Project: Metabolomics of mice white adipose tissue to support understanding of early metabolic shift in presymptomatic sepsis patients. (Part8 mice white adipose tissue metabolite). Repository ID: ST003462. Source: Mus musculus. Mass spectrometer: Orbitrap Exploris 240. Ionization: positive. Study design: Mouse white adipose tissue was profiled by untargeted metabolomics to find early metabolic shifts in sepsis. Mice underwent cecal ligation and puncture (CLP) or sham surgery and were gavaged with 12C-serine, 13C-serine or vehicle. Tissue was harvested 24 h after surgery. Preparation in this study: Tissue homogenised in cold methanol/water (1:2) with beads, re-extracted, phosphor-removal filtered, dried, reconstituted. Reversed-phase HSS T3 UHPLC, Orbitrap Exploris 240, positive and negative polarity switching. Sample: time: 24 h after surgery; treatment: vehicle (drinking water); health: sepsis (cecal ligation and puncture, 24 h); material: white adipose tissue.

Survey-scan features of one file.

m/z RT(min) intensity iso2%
239.125 6.58 6.7e4 -
818.660 6.59 1.9e5 -
818.410 6.59 1.9e5 -
912.098 6.59 6.8e4 -
152.071 6.59 6.8e4 -
245.186 6.60 5.2e5 -
314.217 6.60 3.3e5 -
372.223 6.60 2.4e5 -
177.091 6.60 8.5e4 -
155.118 6.60 6.9e4 -
497.480 6.61 3.1e5 -
225.160 6.61 2.4e5 -
312.165 6.61 7.1e4 -
187.096 6.62 6.5e5 -
171.102 6.62 3.3e5 -
209.078 6.62 1.9e5 -
204.123 6.62 1.7e5 -
151.075 6.62 1.5e5 -
401.287 6.62 1.4e5 -
99.080 6.62 9.8e4 -
761.445 6.63 4.3e5 -
548.291 6.63 2.0e5 -
283.202 6.63 1.9e5 -
462.291 6.63 1.7e5 -
314.175 6.63 1.2e5 -
136.076 6.63 9.7e4 -
334.223 6.64 3.8e5 -
262.165 6.64 2.8e5 -
212.118 6.66 2.0e5 -
328.223 6.66 1.8e5 -
350.254 6.66 1.3e5 -
680.575 6.67 6.1e5 -
856.213 6.67 3.1e5 -
864.450 6.67 2.4e5 -
855.961 6.67 2.1e5 -
160.133 6.67 1.5e5 -
142.123 6.67 1.3e5 -
691.559 6.67 1.2e5 -
213.160 6.67 1.1e5 -
717.040 6.67 1.1e5 -
681.177 6.68 8.3e5 -
534.312 6.68 8.1e5 -
829.210 6.68 4.5e5 -
681.377 6.68 4.3e5 -
828.960 6.68 4.1e5 -
807.200 6.68 3.6e5 -
733.427 6.68 3.1e5 -
828.709 6.68 2.4e5 -
198.160 6.68 2.3e5 -
864.198 6.68 2.2e5 -
728.671 6.68 2.0e5 -
807.453 6.68 1.6e5 -
663.570 6.68 1.5e5 -
724.967 6.68 1.5e5 -
253.116 6.68 1.5e5 -
854.473 6.68 1.3e5 -
186.112 6.68 1.1e5 -
645.963 6.68 9.9e4 -
717.378 6.68 6.9e4 -
630.359 6.69 8.3e5 -
207.057 6.69 5.8e5 -
245.186 6.69 4.0e5 -
483.647 6.69 2.5e5 -
416.249 6.69 2.3e5 -
111.080 6.69 1.5e5 -
354.285 6.69 1.4e5 -
208.133 6.69 1.1e5 -
685.907 6.69 9.2e4 -
897.443 6.69 8.6e4 -
221.111 6.70 4.1e5 -
804.414 6.70 4.0e5 -
358.244 6.70 3.0e5 -
804.163 6.70 2.8e5 -
360.213 6.70 2.3e5 -
582.810 6.70 2.0e5 -
209.054 6.70 1.8e5 -
776.410 6.70 1.8e5 -
199.126 6.70 1.7e5 -
144.102 6.70 8.7e4 -
248.113 6.70 6.7e4 -
267.180 6.71 4.2e5 -
412.210 6.71 3.2e5 -
149.117 6.71 2.4e5 -
506.317 6.71 1.6e5 -
759.601 6.71 1.3e5 -
148.039 6.71 1.1e5 -
755.364 6.71 9.4e4 -
101.096 6.71 6.6e4 -
887.485 6.72 7.1e5 -
887.735 6.72 7.0e5 -
73.065 6.72 5.4e5 -
167.107 6.72 5.1e5 -
887.234 6.72 3.7e5 -
710.189 6.72 3.3e5 -
710.391 6.72 3.1e5 -
710.590 6.72 2.1e5 -
709.990 6.72 1.7e5 -
129.091 6.72 1.5e5 -
394.754 6.72 1.2e5 -
229.107 6.72 8.9e4 -
